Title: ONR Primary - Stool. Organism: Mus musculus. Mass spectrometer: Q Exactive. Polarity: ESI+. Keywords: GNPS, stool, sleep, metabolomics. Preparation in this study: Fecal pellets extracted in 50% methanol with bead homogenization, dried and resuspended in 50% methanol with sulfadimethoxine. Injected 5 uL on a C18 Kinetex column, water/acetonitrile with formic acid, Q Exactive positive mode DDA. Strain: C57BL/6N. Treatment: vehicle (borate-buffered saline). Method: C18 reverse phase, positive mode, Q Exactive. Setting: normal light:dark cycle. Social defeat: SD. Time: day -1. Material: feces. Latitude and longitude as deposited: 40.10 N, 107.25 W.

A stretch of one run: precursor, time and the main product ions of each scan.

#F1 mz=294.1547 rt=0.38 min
294.1517 ... 67; 276.1438 ... 71; 276.1075 ... 22; 258.1335 ... 27; 248.1493 ... 68; 230.1387 ... 48; 196.0971 ... 23; 144.1019 ... 58; 132.1019 ... 32; 130.0866 ... 37; 117.0547 ... 23; 88.0394 ... 37; 86.0964 ... 37; 84.0809 ... 100

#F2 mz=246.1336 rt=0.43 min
246.1319 ... 100; 228.1206 ... 24; 210.1122 ... 27; 200.1280 ... 61; 186.1128 ... 12; 182.1175 ... 18; 130.0863 ... 19; 118.0864 ... 13; 112.0756 ... 15; 101.0597 ... 27; 100.0757 ... 32; 86.0965 ... 14; 84.0809 ... 22; 70.0654 ... 15

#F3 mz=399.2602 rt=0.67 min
399.2599 ... 100; 354.2396 ... 11; 266.1844 ... 10; 130.0859 ... 9; 118.0391 ... 8; 84.0810 ... 14; 57.0224 ... 5

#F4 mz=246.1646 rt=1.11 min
246.1634 ... 11; 132.1020 ... 4; 115.0697 ... 20; 115.0629 ... 3; 114.0662 ... 100

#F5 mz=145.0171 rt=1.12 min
145.0170 ... 41; 127.0068 ... 4; 122.0193 ... 100; 102.9704 ... 4; 97.0075 ... 5; 84.9597 ... 14; 71.9522 ... 14; 56.9653 ... 30

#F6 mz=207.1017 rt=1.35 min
207.1001 ... 54; 190.0446 ... 5; 189.0916 ... 9; 172.1683 ... 5; 161.0960 ... 11; 147.0804 ... 100; 145.0645 ... 8; 143.0855 ... 23; 129.0691 ... 6; 119.0856 ... 54; 117.0704 ... 6; 105.0701 ... 12; 91.0545 ... 6; 67.0546 ... 9

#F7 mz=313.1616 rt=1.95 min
313.1615 ... 100; 148.0224 ... 17; 144.8775 ... 5; 119.9474 ... 5; 102.0174 ... 5; 84.0810 ... 8; 70.0987 ... 4

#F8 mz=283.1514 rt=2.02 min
199.8329 ... 79; 178.0875 ... 72; 101.0595 ... 100; 64.0667 ... 67

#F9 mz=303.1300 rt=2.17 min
303.1338 ... 78; 285.1224 ... 100; 207.0918 ... 6; 195.0918 ... 59; 135.8507 ... 4; 101.0168 ... 4; 86.9813 ... 4; 84.0807 ... 4; 66.9933 ... 3

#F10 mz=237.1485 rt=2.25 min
237.1504 ... 100; 219.1382 ... 25; 201.1271 ... 18; 163.0754 ... 35; 159.1171 ... 18; 149.0599 ... 27; 135.0804 ... 70; 125.0595 ... 19; 121.0648 ... 93; 107.0855 ... 22; 95.0856 ... 25; 93.0699 ... 26; 79.0545 ... 24; 69.0701 ... 21

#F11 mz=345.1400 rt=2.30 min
345.1423 ... 100; 294.2137 ... 5; 228.1219 ... 6; 191.0546 ... 7; 110.0715 ... 5; 91.9120 ... 7; 84.0809 ... 11; 70.0654 ... 5; 60.0515 ... 5

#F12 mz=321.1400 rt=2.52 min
321.1446 ... 100; 235.1078 ... 10; 204.0985 ... 6; 190.1220 ... 10; 167.1107 ... 6; 100.0759 ... 8; 84.0810 ... 9; 70.0651 ... 8

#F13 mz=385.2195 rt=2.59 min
385.2203 ... 100; 214.0005 ... 6; 91.9102 ... 6; 84.0807 ... 11; 70.0657 ... 7

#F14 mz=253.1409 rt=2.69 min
253.1399 ... 100; 236.0369 ... 8; 231.0538 ... 4; 225.1638 ... 3; 207.1147 ... 2; 140.0701 ... 13; 104.9748 ... 1; 51.0269 ... 2

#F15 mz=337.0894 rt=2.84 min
337.0891 ... 41; 249.0731 ... 12; 248.0655 ... 100; 212.0343 ... 4; 196.0418 ... 3; 189.0524 ... 4; 130.0867 ... 3; 84.0808 ... 16

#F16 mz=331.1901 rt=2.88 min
331.1924 ... 100; 313.1794 ... 8; 295.1673 ... 5; 285.1859 ... 8; 185.0962 ... 6; 159.0815 ... 5; 157.1010 ... 5; 155.0880 ... 5; 149.0592 ... 7; 131.9023 ... 4; 119.0854 ... 5; 105.0701 ... 11; 91.0541 ... 5; 84.0810 ... 7

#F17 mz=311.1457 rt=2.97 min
311.1452 ... 100; 293.1354 ... 8; 293.0818 ... 6; 189.0542 ... 11; 160.9100 ... 6; 118.9026 ... 6; 93.0702 ... 5; 84.0809 ... 9; 81.0701 ... 5

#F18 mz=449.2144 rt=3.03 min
449.2141 ... 100; 285.8302 ... 8; 279.9100 ... 9; 194.0815 ... 7; 156.2025 ... 8; 117.1456 ... 8; 91.9113 ... 9; 89.1232 ... 7; 86.0965 ... 9; 84.0809 ... 11

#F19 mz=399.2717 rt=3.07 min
399.2745 ... 100; 383.2477 ... 6; 381.1837 ... 6; 99.0149 ... 5; 86.0967 ... 7; 84.0811 ... 10; 70.0653 ... 7; 58.9955 ... 5

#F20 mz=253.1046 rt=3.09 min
253.1049 ... 100; 84.0810 ... 5; 81.0698 ... 5; 53.9267 ... 5

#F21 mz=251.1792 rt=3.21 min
251.1806 ... 100; 214.1370 ... 5; 209.1328 ... 11; 195.1168 ... 9; 187.1477 ... 6; 171.1171 ... 10; 159.1172 ... 6; 155.0856 ... 7; 110.0603 ... 8; 109.0646 ... 6; 107.0857 ... 10; 93.0697 ... 5; 86.0966 ... 7; 81.0703 ... 10

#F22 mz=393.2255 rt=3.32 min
393.2279 ... 100; 294.2042 ... 7; 261.0785 ... 7; 238.0371 ... 6; 214.9969 ... 8; 174.7914 ... 7; 171.7905 ... 8; 146.0997 ... 8; 86.0966 ... 12; 72.0809 ... 15; 53.9440 ... 5

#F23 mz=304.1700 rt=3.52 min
258.1354 ... 3; 258.1125 ... 10; 181.1053 ... 45; 180.1019 ... 100; 159.1166 ... 3; 125.0796 ... 8; 124.0756 ... 26; 93.0704 ... 4; 69.0703 ... 3

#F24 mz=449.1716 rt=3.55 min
449.1697 ... 100; 319.1079 ... 13; 198.0196 ... 3; 118.0860 ... 10; 84.0809 ... 4

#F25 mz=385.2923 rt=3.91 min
385.2954 ... 100; 327.3791 ... 3; 319.7886 ... 3; 298.8741 ... 3; 95.0855 ... 3

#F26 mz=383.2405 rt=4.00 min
383.2395 ... 100; 365.2336 ... 6; 347.2188 ... 15; 218.0296 ... 3; 93.0026 ... 3

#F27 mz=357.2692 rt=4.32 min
357.2701 ... 100; 242.1987 ... 7; 214.1672 ... 12; 160.1204 ... 10; 148.1200 ... 8; 146.1046 ... 9; 145.1014 ... 10; 133.1012 ... 8; 119.0854 ... 7; 107.0855 ... 10; 105.0700 ... 10; 95.0856 ... 10; 93.0699 ... 8; 81.0701 ... 11

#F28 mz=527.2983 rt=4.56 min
527.2945 ... 100; 498.8646 ... 6; 491.1885 ... 7; 468.4033 ... 7; 447.2425 ... 24; 429.2316 ... 23; 411.2203 ... 41; 393.2086 ... 14; 259.9285 ... 7; 225.2423 ... 5; 144.0488 ... 6; 139.8841 ... 5; 91.9106 ... 6

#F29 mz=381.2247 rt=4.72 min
381.2243 ... 100; 363.2516 ... 5; 199.9129 ... 3; 175.9721 ... 3; 161.1330 ... 3; 145.1024 ... 3; 95.0854 ... 6; 91.9129 ... 6

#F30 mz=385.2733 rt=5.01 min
385.2769 ... 100; 367.2636 ... 86; 266.2025 ... 11; 251.1783 ... 12; 183.1160 ... 7; 157.1013 ... 7; 147.1167 ... 8; 145.1009 ... 12; 133.1012 ... 7; 121.1013 ... 10; 109.1015 ... 11; 101.0600 ... 7; 95.0856 ... 10; 81.0700 ... 8

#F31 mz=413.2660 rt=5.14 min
413.2632 ... 100; 395.2924 ... 10; 253.1964 ... 4; 211.1495 ... 3; 174.1347 ... 3; 161.1334 ... 4; 159.1173 ... 5; 157.1012 ... 3; 135.1167 ... 3; 109.1012 ... 4; 107.0855 ... 4; 97.1015 ... 4; 91.9118 ... 3; 81.0698 ... 4

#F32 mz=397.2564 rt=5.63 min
397.2581 ... 100; 379.3104 ... 7; 314.7654 ... 6; 296.1374 ... 6; 268.1073 ... 5; 177.8346 ... 6; 170.9225 ... 5; 95.0855 ... 11

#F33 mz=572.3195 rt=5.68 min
480.2730 ... 11; 438.9942 ... 6; 391.7546 ... 5; 286.0688 ... 12; 256.2648 ... 11; 238.2526 ... 100; 206.0624 ... 5; 186.0602 ... 5; 98.9837 ... 8

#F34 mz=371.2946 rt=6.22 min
371.2978 ... 100; 243.2104 ... 11; 235.1703 ... 47; 175.1480 ... 13; 161.1328 ... 15; 147.1168 ... 35; 135.1165 ... 31; 133.1012 ... 11; 121.1014 ... 12; 109.1013 ... 31; 107.0857 ... 15; 95.0856 ... 31; 93.0701 ... 12; 81.0701 ... 40

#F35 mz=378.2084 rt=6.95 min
355.1928 ... 57; 353.1772 ... 4; 338.1847 ... 4; 337.1821 ... 100; 337.1404 ... 3; 336.1741 ... 3; 335.1673 ... 40; 333.1519 ... 12; 72.9375 ... 4

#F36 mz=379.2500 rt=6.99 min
379.2454 ... 100; 357.2330 ... 6; 339.2200 ... 17; 338.1854 ... 16; 217.9997 ... 3

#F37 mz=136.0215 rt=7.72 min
136.0216 ... 100; 107.0855 ... 4; 70.9375 ... 3

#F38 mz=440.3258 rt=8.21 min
440.3262 ... 100; 305.2801 ... 5; 254.2368 ... 3; 200.2503 ... 3; 158.0342 ... 18; 129.0679 ... 3

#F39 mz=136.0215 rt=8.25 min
136.0217 ... 100; 109.0761 ... 15; 94.9000 ... 5

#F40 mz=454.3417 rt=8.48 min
454.3418 ... 100; 396.9819 ... 4; 359.8886 ... 4; 305.2808 ... 14; 253.0310 ... 4; 172.0491 ... 16; 112.0924 ... 3; 91.9124 ... 4; 61.9748 ... 4

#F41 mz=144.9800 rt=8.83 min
144.9821 ... 3; 121.9661 ... 100; 103.9556 ... 16; 62.9294 ... 20

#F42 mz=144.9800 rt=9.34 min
144.9821 ... 3; 121.9662 ... 100; 103.9556 ... 12; 62.9295 ... 18

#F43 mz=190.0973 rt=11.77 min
190.0957 ... 100; 173.0826 ... 10; 172.0868 ... 21; 149.1075 ... 4; 149.0824 ... 12; 149.0711 ... 9; 148.0870 ... 30; 125.0705 ... 2; 108.0559 ... 8; 107.0603 ... 24
